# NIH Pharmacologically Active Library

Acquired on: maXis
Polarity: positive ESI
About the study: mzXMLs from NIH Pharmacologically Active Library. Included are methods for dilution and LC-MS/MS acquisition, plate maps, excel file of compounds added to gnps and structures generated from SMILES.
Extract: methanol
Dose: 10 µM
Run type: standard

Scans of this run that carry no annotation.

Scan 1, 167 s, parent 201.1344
108.863 ... 18; 116.013 ... 34; 120.954 ... 40; 131.088 ... 100; 134.941 ... 42; 139.013 ... 20; 146.073 ... 49; 159.993 ... 6; 162.939 ... 39; 183.022 ... 48

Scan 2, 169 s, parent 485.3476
102.089 ... 79; 103.092 ... 58; 124.125 ... 84; 128.106 ... 100; 184.173 ... 65; 202.105 ... 75; 248.082 ... 68; 290.866 ... 63; 296.878 ... 58; 298.908 ... 72; 302.197 ... 74; 322.841 ... 9; 337.111 ... 40; 341.235 ... 49; 344.954 ... 63; 355.814 ... 63; 358.877 ... 68; 368.327 ... 63; 374.876 ... 37; 385.260 ... 72; 410.656 ... 18; 428.842 ... 82; 445.830 ... 9

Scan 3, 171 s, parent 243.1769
95.085 ... 27; 101.025 ... 28; 102.092 ... 100; 123.121 ... 40; 124.116 ... 21; 185.169 ... 11; 224.939 ... 31

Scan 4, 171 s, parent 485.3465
86.121 ... 30; 101.025 ... 26; 102.092 ... 54; 103.096 ... 41; 118.921 ... 9; 123.116 ... 29; 128.108 ... 34; 129.112 ... 27; 146.918 ... 26; 184.169 ... 65; 191.815 ... 4; 301.146 ... 14; 302.190 ... 31; 303.190 ... 31; 320.852 ... 36; 339.193 ... 28; 342.858 ... 39; 374.853 ... 45; 388.890 ... 25; 424.279 ... 26; 435.250 ... 13; 476.812 ... 31; 485.351 ... 100

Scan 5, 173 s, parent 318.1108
99.046 ... 44; 103.053 ... 48; 107.052 ... 82; 108.061 ... 44; 115.912 ... 35; 117.072 ... 42; 135.092 ... 52; 154.015 ... 71; 156.008 ... 42; 158.063 ... 45; 159.064 ... 45; 167.071 ... 41; 174.910 ... 48; 182.054 ... 41; 197.083 ... 40; 209.013 ... 46; 216.123 ... 100; 217.115 ... 38; 218.034 ... 41; 224.047 ... 47; 231.049 ... 36; 234.060 ... 40; 235.988 ... 39; 239.163 ... 40; 260.059 ... 79; 262.046 ... 41; 300.089 ... 36; 316.214 ... 49

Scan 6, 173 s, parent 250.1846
52.040 ... 10; 64.988 ... 36; 75.106 ... 20; 99.046 ... 32; 102.086 ... 30; 116.107 ... 99; 117.111 ... 25; 120.951 ... 33; 123.116 ... 100; 123.885 ... 25; 134.992 ... 17; 136.073 ... 22; 137.086 ... 34; 142.121 ... 30; 145.051 ... 90; 145.873 ... 9; 146.051 ... 20; 156.097 ... 41; 184.945 ... 25; 198.196 ... 25; 198.924 ... 40; 202.107 ... 88; 203.113 ... 33; 204.110 ... 34; 211.976 ... 17; 216.939 ... 30; 219.274 ... 17; 234.945 ... 30

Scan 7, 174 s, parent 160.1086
63.067 ... 4; 91.054 ... 100; 116.973 ... 30; 139.004 ... 37; 141.157 ... 31

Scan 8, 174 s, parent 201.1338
59.000 ... 61; 82.911 ... 51; 115.052 ... 60; 116.062 ... 40; 117.926 ... 43; 129.038 ... 44; 129.071 ... 51; 130.019 ... 70; 131.084 ... 100; 131.966 ... 47; 132.092 ... 50; 141.072 ... 53; 152.859 ... 11; 174.113 ... 21; 179.072 ... 57; 184.101 ... 48; 186.015 ... 44; 195.070 ... 49

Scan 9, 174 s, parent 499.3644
116.106 ... 100; 119.016 ... 34; 123.116 ... 31; 142.121 ... 49; 145.050 ... 61; 162.079 ... 42; 169.048 ... 36; 184.169 ... 58; 185.156 ... 36; 187.021 ... 12; 193.110 ... 8; 214.887 ... 41; 214.916 ... 34; 215.056 ... 26; 271.987 ... 38; 302.189 ... 33; 309.230 ... 13; 310.022 ... 31; 372.007 ... 29; 384.296 ... 19; 385.154 ... 26; 399.265 ... 23; 399.288 ... 48; 405.822 ... 19; 408.855 ... 40; 447.170 ... 36; 475.931 ... 25; 497.343 ... 29

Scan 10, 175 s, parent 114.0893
75.703 ... 22; 97.065 ... 41; 101.975 ... 52; 114.091 ... 100

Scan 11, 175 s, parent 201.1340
91.053 ... 50; 95.023 ... 40; 101.951 ... 22; 103.051 ... 21; 114.984 ... 24; 115.053 ... 34; 116.061 ... 58; 118.061 ... 32; 121.068 ... 30; 128.063 ... 29; 129.069 ... 62; 131.087 ... 100; 131.167 ... 6; 131.934 ... 14; 132.088 ... 39; 140.954 ... 22; 158.090 ... 38; 161.093 ... 25; 168.962 ... 17; 171.093 ... 32; 173.109 ... 40; 174.084 ... 38

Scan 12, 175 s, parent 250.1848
95.083 ... 44; 102.088 ... 50; 103.078 ... 12; 116.106 ... 100; 120.054 ... 37; 120.957 ... 28; 123.120 ... 49; 136.074 ... 37; 142.128 ... 32; 145.050 ... 33; 146.058 ... 30; 162.079 ... 35; 173.929 ... 23; 180.904 ... 29; 198.929 ... 34; 200.143 ... 28; 202.107 ... 31; 203.105 ... 23; 237.099 ... 22; 239.785 ... 18

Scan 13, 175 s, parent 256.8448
82.995 ... 23; 92.952 ... 29; 99.046 ... 25; 102.091 ... 96; 102.110 ... 25; 115.071 ... 32; 123.115 ... 18; 124.114 ... 19; 126.057 ... 21; 127.038 ... 24; 127.062 ... 27; 128.103 ... 24; 142.017 ... 21; 143.089 ... 31; 145.049 ... 100; 146.049 ... 25; 156.085 ... 19; 162.076 ... 27; 166.162 ... 20; 170.095 ... 21; 177.908 ... 20; 184.082 ... 19; 184.115 ... 23; 202.104 ... 61; 203.110 ... 20; 214.916 ... 22; 215.961 ... 24; 228.117 ... 18

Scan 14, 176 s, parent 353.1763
103.053 ... 6; 114.093 ... 37; 117.066 ... 11; 130.935 ... 31; 142.019 ... 43; 144.082 ... 100; 145.084 ... 28; 152.107 ... 37; 154.067 ... 36; 155.059 ... 33; 168.079 ... 29; 169.086 ... 44; 179.096 ... 40; 184.888 ... 37; 194.992 ... 34; 220.099 ... 24; 222.115 ... 44; 224.906 ... 36; 239.139 ... 22; 252.095 ... 36; 258.884 ... 30; 265.060 ... 28; 284.122 ... 44; 291.094 ... 22; 292.137 ... 28; 318.168 ... 5; 327.093 ... 16; 328.163 ... 44

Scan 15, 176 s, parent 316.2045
59.070 ... 26; 95.084 ... 17; 102.092 ... 39; 105.043 ... 20; 105.069 ... 21; 107.046 ... 18; 110.094 ... 19; 115.042 ... 25; 116.107 ... 100; 123.117 ... 89; 126.066 ... 24; 128.013 ... 27; 135.080 ... 17; 142.124 ... 45; 147.080 ... 17; 156.013 ... 17; 158.877 ... 20; 165.029 ... 21; 169.102 ... 22; 173.137 ... 17; 197.085 ... 17; 198.020 ... 17; 222.088 ... 22; 236.974 ... 18; 237.878 ... 17; 260.068 ... 23; 262.061 ... 40; 263.872 ... 17

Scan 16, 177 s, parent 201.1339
82.978 ... 16; 91.054 ... 37; 96.111 ... 11; 97.963 ... 5; 114.047 ... 15; 115.055 ... 20; 115.970 ... 16; 116.061 ... 40; 118.067 ... 24; 120.056 ... 14; 120.957 ... 18; 122.955 ... 20; 128.065 ... 12; 129.074 ... 19; 131.088 ... 100; 131.135 ... 6; 132.088 ... 19; 135.078 ... 11; 155.057 ... 16; 156.966 ... 21; 158.098 ... 20; 163.937 ... 23; 169.926 ... 17; 172.107 ... 15; 175.964 ... 13; 176.974 ... 24; 184.109 ... 22

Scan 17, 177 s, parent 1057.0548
136.071 ... 45; 137.082 ... 12; 157.009 ... 21; 217.970 ... 13; 452.933 ... 23; 521.851 ... 12; 525.737 ... 12; 537.909 ... 18; 582.119 ... 12; 590.771 ... 18; 599.106 ... 15; 615.276 ... 32; 624.702 ... 11; 647.821 ... 19; 660.967 ... 20; 727.090 ... 15; 742.710 ... 14; 757.712 ... 17; 773.352 ... 11; 790.981 ... 13; 791.770 ... 14; 852.127 ... 13; 892.510 ... 19; 928.241 ... 14; 943.770 ... 11; 943.991 ... 100; 944.995 ... 32; 1013.893 ... 15

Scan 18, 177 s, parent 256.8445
92.926 ... 14; 95.085 ... 23; 99.042 ... 23; 100.053 ... 9; 102.093 ... 100; 105.066 ... 23; 121.099 ... 21; 122.974 ... 27; 123.117 ... 67; 126.053 ... 16; 128.106 ... 27; 132.997 ... 12; 142.076 ... 19; 145.049 ... 31; 152.057 ... 22; 165.903 ... 21; 184.166 ... 23; 187.991 ... 28; 194.090 ... 21; 198.917 ... 18; 202.100 ... 63; 202.122 ... 20; 202.187 ... 20; 202.957 ... 17; 204.916 ... 20; 215.108 ... 24; 234.928 ... 28; 245.141 ... 23

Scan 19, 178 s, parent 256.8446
61.970 ... 18; 91.059 ... 23; 94.065 ... 20; 95.062 ... 35; 95.085 ... 29; 99.041 ... 23; 102.090 ... 100; 103.094 ... 18; 105.076 ... 20; 122.102 ... 24; 123.118 ... 53; 126.046 ... 23; 128.107 ... 19; 145.043 ... 25; 160.946 ... 28; 162.077 ... 34; 168.079 ... 18; 168.965 ... 21; 171.111 ... 26; 178.910 ... 13; 180.078 ... 21; 184.034 ... 20; 198.911 ... 21; 199.130 ... 19; 200.856 ... 22; 200.926 ... 10; 201.076 ... 28; 202.104 ... 69

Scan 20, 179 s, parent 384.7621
47.010 ... 49; 97.993 ... 60; 99.040 ... 44; 102.091 ... 86; 114.850 ... 5; 115.101 ... 50; 123.118 ... 40; 128.108 ... 55; 145.052 ... 33; 147.946 ... 49; 190.008 ... 12; 192.102 ... 58; 202.106 ... 100; 214.916 ... 20; 245.163 ... 52; 254.998 ... 57; 300.852 ... 33; 302.187 ... 54

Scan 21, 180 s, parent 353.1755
79.034 ... 23; 88.996 ... 14; 102.094 ... 24; 117.070 ... 20; 120.957 ... 21; 123.120 ... 20; 140.020 ... 24; 144.057 ... 24; 144.081 ... 100; 145.079 ... 22; 154.062 ... 14; 155.099 ... 22; 156.132 ... 16; 158.061 ... 18; 170.119 ... 17; 179.083 ... 21; 181.089 ... 16; 199.117 ... 19; 202.114 ... 23; 208.082 ... 17; 210.082 ... 19; 210.108 ... 15; 224.098 ... 19; 230.106 ... 18; 245.097 ... 21; 245.141 ... 14; 246.092 ... 17; 287.010 ... 29

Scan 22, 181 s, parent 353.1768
122.021 ... 34; 127.049 ... 31; 130.064 ... 45; 143.070 ... 47; 144.081 ... 100; 145.088 ... 44; 159.068 ... 31; 159.093 ... 41; 170.097 ... 30; 171.103 ... 38; 178.086 ... 36; 185.107 ... 36; 208.092 ... 38; 209.114 ... 36; 222.112 ... 39; 222.926 ... 45; 225.008 ... 32; 236.986 ... 30; 238.109 ... 37; 246.103 ... 48; 248.070 ... 44; 251.126 ... 41; 255.001 ... 39; 276.923 ... 45; 279.115 ... 31; 288.110 ... 45; 321.163 ... 43; 323.124 ... 38

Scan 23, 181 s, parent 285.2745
92.947 ... 42; 97.059 ... 32; 102.090 ... 38; 113.060 ... 37; 123.112 ... 71; 126.050 ... 9; 126.863 ... 49; 137.845 ... 41; 145.048 ... 87; 146.051 ... 48; 157.820 ... 24; 170.152 ... 47; 171.093 ... 39; 176.892 ... 32; 183.116 ... 100; 184.112 ... 39; 191.975 ... 45; 197.035 ... 30; 202.114 ... 68; 210.125 ... 43; 216.940 ... 44; 228.126 ... 34; 232.124 ... 47; 240.115 ... 41; 265.896 ... 51; 278.911 ... 41; 283.135 ... 33

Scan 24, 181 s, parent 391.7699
95.085 ... 28; 102.095 ... 29; 104.861 ... 17; 116.107 ... 100; 123.118 ... 30; 128.109 ... 24; 142.121 ... 19; 145.050 ... 9; 149.022 ... 28; 150.032 ... 23; 159.010 ... 12; 159.058 ... 21; 167.040 ... 15; 202.108 ... 80; 203.102 ... 15; 221.028 ... 17; 227.021 ... 14; 227.862 ... 18; 228.119 ... 23; 229.129 ... 19; 284.174 ... 21; 293.070 ... 19; 301.854 ... 8; 302.197 ... 18; 309.163 ... 23; 315.994 ... 25; 317.879 ... 24; 366.260 ... 24

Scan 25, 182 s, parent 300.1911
85.931 ... 25; 94.990 ... 23; 99.044 ... 46; 102.094 ... 35; 107.049 ... 19; 115.067 ... 50; 116.107 ... 31; 123.076 ... 26; 123.116 ... 32; 126.052 ... 36; 127.955 ... 22; 140.137 ... 21; 142.119 ... 23; 143.091 ... 71; 144.100 ... 22; 145.049 ... 95; 156.139 ... 24; 159.065 ... 39; 176.088 ... 20; 196.000 ... 27; 202.107 ... 100; 216.127 ... 82; 217.107 ... 20; 227.143 ... 44; 228.153 ... 25; 229.143 ... 21; 242.902 ... 26; 245.146 ... 32

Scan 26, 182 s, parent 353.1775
58.980 ... 17; 79.950 ... 19; 117.070 ... 15; 137.053 ... 13; 139.072 ... 12; 144.081 ... 100; 145.085 ... 17; 154.089 ... 17; 155.072 ... 17; 156.082 ... 15; 157.081 ... 13; 159.100 ... 8; 168.084 ... 22; 170.101 ... 16; 171.101 ... 18; 178.092 ... 14; 183.982 ... 18; 195.095 ... 14; 198.059 ... 13; 203.130 ... 25; 227.132 ... 11; 236.999 ... 17; 237.970 ... 11; 252.101 ... 10; 266.958 ... 14; 284.123 ... 11; 312.891 ... 19; 324.173 ... 16

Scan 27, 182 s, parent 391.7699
67.035 ... 65; 102.092 ... 100; 116.049 ... 80; 116.110 ... 67; 117.111 ... 50; 118.076 ... 28; 119.027 ... 87; 123.117 ... 63; 142.126 ... 58; 146.051 ... 72; 149.022 ... 67; 155.040 ... 95; 179.011 ... 88; 181.231 ... 62; 188.002 ... 52; 195.115 ... 57; 202.105 ... 95; 245.153 ... 68; 280.972 ... 60; 285.191 ... 57; 327.165 ... 70; 328.862 ... 35; 329.726 ... 28; 329.791 ... 45; 370.860 ... 58; 382.853 ... 85; 385.275 ... 52; 385.459 ... 67

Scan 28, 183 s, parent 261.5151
93.025 ... 21; 95.087 ... 30; 99.047 ... 14; 100.987 ... 19; 102.089 ... 22; 103.097 ... 23; 103.855 ... 20; 116.106 ... 38; 123.115 ... 100; 125.125 ... 24; 139.034 ... 27; 142.121 ... 18; 145.050 ... 40; 146.099 ... 14; 152.036 ... 15; 153.024 ... 20; 153.978 ... 18; 169.962 ... 16; 170.968 ... 17; 184.179 ... 17; 188.081 ... 19; 202.109 ... 48; 203.105 ... 17; 208.921 ... 14; 216.989 ... 18; 228.117 ... 33; 231.030 ... 17; 247.080 ... 31

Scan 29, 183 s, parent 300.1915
95.087 ... 18; 99.043 ... 20; 102.091 ... 29; 115.035 ... 24; 116.107 ... 60; 117.107 ... 17; 121.103 ... 15; 123.116 ... 54; 125.134 ... 16; 126.055 ... 37; 129.054 ... 18; 143.093 ... 54; 145.049 ... 100; 155.809 ... 24; 159.013 ... 22; 159.063 ... 29; 166.167 ... 18; 169.091 ... 19; 185.126 ... 18; 186.018 ... 18; 186.110 ... 24; 202.107 ... 62; 203.113 ... 19; 216.117 ... 16; 223.122 ... 20; 245.148 ... 22; 282.174 ... 17; 289.168 ... 19

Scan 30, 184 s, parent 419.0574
101.019 ... 18; 139.843 ... 23; 143.096 ... 9; 150.040 ... 19; 152.024 ... 20; 162.980 ... 21; 177.913 ... 16; 177.987 ... 15; 178.030 ... 32; 179.051 ... 23; 180.024 ... 11; 199.046 ... 17; 200.924 ... 15; 221.031 ... 100; 222.023 ... 22; 223.119 ... 17; 224.035 ... 18; 236.992 ... 23; 283.141 ... 28; 310.085 ... 16; 314.082 ... 18; 334.893 ... 9; 353.981 ... 19; 382.024 ... 19

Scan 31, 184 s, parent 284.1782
63.954 ... 10; 95.085 ... 12; 99.043 ... 20; 101.022 ... 20; 102.089 ... 20; 103.094 ... 9; 115.063 ... 12; 123.118 ... 84; 124.121 ... 10; 126.062 ... 10; 127.037 ... 12; 141.051 ... 12; 143.091 ... 10; 145.049 ... 78; 146.055 ... 10; 163.100 ... 11; 165.070 ... 10; 175.956 ... 11; 178.133 ... 14; 181.140 ... 12; 184.101 ... 10; 185.104 ... 9; 202.108 ... 100; 203.105 ... 20; 204.116 ... 10; 219.044 ... 10; 228.118 ... 9; 240.177 ... 9

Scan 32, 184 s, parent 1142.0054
47.057 ... 20; 107.968 ... 40; 119.079 ... 33; 218.814 ... 47; 221.028 ... 100; 223.030 ... 25; 439.851 ... 22; 523.835 ... 22; 599.097 ... 21; 601.740 ... 20; 605.025 ... 20; 607.800 ... 22; 653.761 ... 29; 735.734 ... 31; 750.825 ... 31; 779.820 ... 30; 780.020 ... 25; 823.873 ... 25; 833.441 ... 30; 881.680 ... 34; 926.731 ... 26; 937.499 ... 26; 943.995 ... 95; 944.888 ... 28; 944.983 ... 58; 945.980 ... 29; 948.948 ... 32; 1030.438 ... 25

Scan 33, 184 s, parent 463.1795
131.978 ... 12; 145.112 ... 20; 200.129 ... 13; 205.007 ... 12; 210.114 ... 18; 214.059 ... 15; 214.927 ... 19; 217.104 ... 12; 236.034 ... 12; 245.958 ... 14; 261.046 ... 24; 263.062 ... 100; 263.132 ... 11; 264.011 ... 12; 264.050 ... 12; 264.105 ... 13; 264.901 ... 15; 265.060 ... 45; 265.105 ... 13; 266.055 ... 14; 281.070 ... 62; 282.072 ... 30; 283.072 ... 36; 299.911 ... 15; 311.766 ... 16; 320.845 ... 11; 320.941 ... 14; 336.997 ... 11

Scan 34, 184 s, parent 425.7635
97.955 ... 19; 103.094 ... 20; 121.101 ... 21; 123.115 ... 79; 123.144 ... 18; 128.105 ... 19; 138.034 ... 19; 144.071 ... 18; 145.050 ... 21; 152.962 ... 19; 156.099 ... 29; 162.072 ... 30; 167.161 ... 24; 183.060 ... 27; 202.104 ... 100; 203.042 ... 24; 228.125 ... 32; 229.125 ... 21; 239.086 ... 23; 245.150 ... 29; 254.153 ... 19; 266.868 ... 27; 285.184 ... 56; 312.708 ... 21; 324.217 ... 20; 330.934 ... 18; 350.224 ... 22; 368.262 ... 21

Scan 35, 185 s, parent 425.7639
91.973 ... 12; 101.021 ... 13; 123.115 ... 61; 123.138 ... 11; 124.123 ... 12; 125.125 ... 11; 140.150 ... 12; 145.046 ... 25; 156.102 ... 19; 159.113 ... 17; 162.076 ... 14; 184.133 ... 59; 202.107 ... 100; 203.111 ... 35; 225.184 ... 12; 228.126 ... 16; 236.955 ... 12; 245.151 ... 11; 284.189 ... 21; 285.183 ... 29; 309.892 ... 13; 311.185 ... 11; 319.787 ... 14; 324.218 ... 15; 365.209 ... 11; 367.242 ... 12; 377.444 ... 12; 384.733 ... 12

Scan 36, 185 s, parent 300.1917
71.900 ... 16; 97.975 ... 19; 98.060 ... 25; 99.045 ... 54; 99.064 ... 23; 101.023 ... 20; 102.092 ... 39; 103.102 ... 19; 115.974 ... 23; 123.118 ... 49; 126.055 ... 18; 139.046 ... 22; 142.121 ... 16; 143.096 ... 21; 144.078 ... 24; 145.049 ... 77; 146.044 ... 17; 146.119 ... 19; 159.060 ... 22; 159.083 ... 23; 168.004 ... 19; 176.089 ... 19; 185.167 ... 19; 202.106 ... 100; 203.131 ... 20; 216.122 ... 36; 217.033 ... 17; 218.129 ... 20

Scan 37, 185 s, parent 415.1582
60.962 ... 33; 105.934 ... 22; 109.009 ... 19; 109.875 ... 17; 111.006 ... 17; 116.107 ... 22; 123.120 ... 19; 137.103 ... 17; 141.129 ... 18; 145.045 ... 6; 149.030 ... 20; 150.037 ... 80; 151.044 ... 21; 152.033 ... 23; 162.973 ... 21; 164.922 ... 25; 178.031 ... 100; 179.040 ... 23; 199.060 ... 22; 202.110 ... 18; 202.971 ... 22; 237.998 ... 20; 251.047 ... 22; 280.865 ... 7; 299.208 ... 23; 310.082 ... 20; 325.299 ... 16; 330.913 ... 8

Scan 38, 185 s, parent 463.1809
202.108 ... 33; 227.034 ... 39; 234.041 ... 19; 254.039 ... 30; 256.800 ... 26; 256.832 ... 35; 262.964 ... 13; 263.064 ... 34; 264.057 ... 50; 264.814 ... 29; 264.995 ... 26; 265.064 ... 100; 266.048 ... 29; 279.057 ... 19; 281.071 ... 87; 281.102 ... 19; 283.069 ... 36; 314.848 ... 19; 318.031 ... 25; 323.224 ... 22; 345.232 ... 39; 356.856 ... 24; 388.823 ... 22; 403.312 ... 22

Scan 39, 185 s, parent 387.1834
109.104 ... 46; 118.078 ... 28; 121.067 ... 35; 142.083 ... 27; 144.080 ... 43; 150.093 ... 100; 160.075 ... 73; 171.101 ... 24; 178.083 ... 31; 192.095 ... 34; 222.112 ... 36; 226.111 ... 28; 235.087 ... 27; 237.099 ... 40; 240.115 ... 16; 249.096 ... 25; 251.019 ... 40; 252.123 ... 62; 265.095 ... 24; 267.024 ... 28; 267.147 ... 23; 282.104 ... 31; 290.856 ... 16; 309.157 ... 45; 337.160 ... 34; 341.187 ... 24; 369.177 ... 39; 369.252 ... 31

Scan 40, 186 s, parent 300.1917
83.105 ... 9; 92.104 ... 10; 95.085 ... 17; 96.085 ... 7; 98.994 ... 7; 99.046 ... 22; 101.022 ... 21; 102.091 ... 100; 108.102 ... 8; 115.039 ... 22; 123.117 ... 50; 137.007 ... 8; 145.049 ... 44; 146.057 ... 14; 147.056 ... 10; 159.066 ... 20; 162.077 ... 8; 162.797 ... 8; 184.090 ... 10; 187.241 ... 11; 193.137 ... 21; 196.926 ... 10; 199.999 ... 8; 202.109 ... 48; 203.101 ... 8; 216.120 ... 26; 216.881 ... 9; 229.122 ... 9

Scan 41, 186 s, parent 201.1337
63.986 ... 9; 78.882 ... 10; 87.940 ... 9; 88.887 ... 8; 91.056 ... 16; 97.012 ... 10; 97.073 ... 11; 115.052 ... 10; 115.095 ... 10; 116.060 ... 14; 121.079 ... 12; 127.069 ... 11; 129.071 ... 11; 129.096 ... 6; 129.998 ... 11; 131.085 ... 100; 132.084 ... 10; 151.992 ... 9; 157.086 ... 9; 158.095 ... 10; 173.117 ... 8; 185.896 ... 5; 189.950 ... 14; 199.122 ... 8

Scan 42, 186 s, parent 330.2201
46.059 ... 14; 115.039 ... 21; 116.107 ... 100; 116.133 ... 26; 123.118 ... 22; 124.123 ... 30; 133.981 ... 20; 193.016 ... 18; 200.050 ... 21; 202.102 ... 29; 224.068 ... 25; 260.144 ... 18; 302.858 ... 22; 323.220 ... 21

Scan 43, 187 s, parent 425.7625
123.114 ... 43; 141.984 ... 31; 145.049 ... 88; 157.044 ... 38; 166.151 ... 36; 184.117 ... 35; 184.142 ... 49; 202.000 ... 30; 202.108 ... 100; 202.141 ... 39; 203.110 ... 32; 220.091 ... 32; 225.112 ... 49; 228.135 ... 33; 234.992 ... 41; 245.151 ... 54; 265.160 ... 40; 284.183 ... 32; 285.185 ... 36; 285.218 ... 35; 286.187 ... 33; 310.677 ... 46; 314.008 ... 32; 324.233 ... 47; 325.216 ... 32; 338.874 ... 31; 367.270 ... 45; 402.202 ... 29

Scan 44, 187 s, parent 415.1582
109.009 ... 12; 120.950 ... 12; 131.966 ... 10; 134.092 ... 10; 137.063 ... 11; 138.062 ... 13; 150.037 ... 31; 151.036 ... 12; 153.036 ... 13; 159.068 ... 10; 171.096 ... 17; 174.034 ... 10; 177.054 ... 12; 178.033 ... 100; 179.035 ... 19; 180.027 ... 11; 180.209 ... 9; 192.033 ... 15; 216.120 ... 20; 216.975 ... 11; 217.961 ... 10; 221.027 ... 12; 246.067 ... 11; 256.899 ... 12; 279.979 ... 11; 295.200 ... 11; 301.194 ... 12; 386.902 ... 15

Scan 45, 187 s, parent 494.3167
107.082 ... 13; 112.121 ... 13; 119.015 ... 22; 119.081 ... 14; 133.105 ... 13; 147.119 ... 14; 149.073 ... 12; 157.101 ... 15; 163.112 ... 15; 177.123 ... 17; 185.134 ... 14; 187.138 ... 18; 189.134 ... 16; 190.173 ... 18; 191.058 ... 14; 192.103 ... 100; 199.150 ... 14; 215.178 ... 12; 219.212 ... 15; 222.994 ... 13; 224.936 ... 13; 233.147 ... 14; 243.181 ... 15; 245.181 ... 14; 267.212 ... 16; 294.944 ... 16; 297.235 ... 15; 396.883 ... 16

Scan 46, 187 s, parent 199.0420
59.961 ... 66; 60.986 ... 66; 91.055 ... 69; 92.057 ... 53; 95.025 ... 58; 101.947 ... 40; 103.055 ... 55; 106.988 ... 59; 107.010 ... 74; 108.032 ... 58; 108.890 ... 53; 116.058 ... 53; 117.068 ... 58; 118.968 ... 66; 120.950 ... 60; 122.946 ... 52; 129.063 ... 58; 131.084 ... 100; 132.094 ... 62; 138.950 ... 58; 156.038 ... 37; 156.077 ... 51; 156.949 ... 78; 156.971 ... 40; 173.106 ... 41; 174.972 ... 73; 175.999 ... 55; 178.918 ... 73

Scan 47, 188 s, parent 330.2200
77.997 ... 10; 101.033 ... 10; 108.119 ... 4; 115.039 ... 53; 115.065 ... 12; 116.106 ... 100; 116.146 ... 11; 117.120 ... 23; 123.119 ... 69; 124.119 ... 25; 142.122 ... 53; 143.127 ... 15; 155.134 ... 14; 185.980 ... 7; 194.970 ... 23; 196.960 ... 18; 213.105 ... 18; 234.032 ... 15; 265.968 ... 45

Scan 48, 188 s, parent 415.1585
90.912 ... 7; 99.042 ... 16; 115.033 ... 9; 120.080 ... 11; 122.069 ... 9; 137.056 ... 11; 141.898 ... 7; 144.059 ... 8; 150.038 ... 33; 159.065 ... 20; 178.032 ... 100; 179.039 ... 23; 180.028 ... 11; 191.035 ... 8; 202.110 ... 10; 216.116 ... 10; 217.124 ... 9; 236.986 ... 9; 239.086 ... 10; 242.133 ... 8; 299.931 ... 5; 304.228 ... 13; 310.081 ... 9; 320.981 ... 9; 335.111 ... 8

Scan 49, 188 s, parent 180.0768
46.986 ... 29; 113.054 ... 51; 113.917 ... 53; 127.051 ... 24; 137.016 ... 50; 142.059 ... 39; 150.047 ... 28; 151.053 ... 33; 152.061 ... 100; 153.068 ... 58; 178.065 ... 67

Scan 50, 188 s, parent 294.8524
99.046 ... 18; 100.048 ... 20; 101.023 ... 19; 102.093 ... 96; 105.069 ... 15; 115.038 ... 19; 115.065 ... 19; 123.116 ... 98; 127.112 ... 19; 128.110 ... 15; 132.917 ... 15; 142.052 ... 17; 143.090 ... 24; 144.057 ... 14; 145.050 ... 88; 158.963 ... 16; 159.066 ... 17; 160.074 ... 16; 165.114 ... 21; 169.099 ... 14; 170.084 ... 25; 202.108 ... 100; 203.118 ... 34; 216.123 ... 46; 227.130 ... 16; 236.955 ... 14; 242.133 ... 35; 271.167 ... 15

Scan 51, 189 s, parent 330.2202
71.069 ... 5; 84.050 ... 5; 94.959 ... 6; 95.090 ... 6; 96.091 ... 6; 101.901 ... 5; 109.040 ... 7; 110.095 ... 8; 112.133 ... 5; 115.039 ... 20; 116.041 ... 5; 116.081 ... 5; 116.107 ... 100; 117.110 ... 7; 117.926 ... 5; 121.099 ... 7; 123.116 ... 41; 140.142 ... 5; 140.980 ... 5; 142.121 ... 32; 143.127 ... 6; 158.100 ... 7; 190.112 ... 5; 224.098 ... 5; 241.106 ... 5; 285.090 ... 6; 301.160 ... 6; 330.221 ... 6
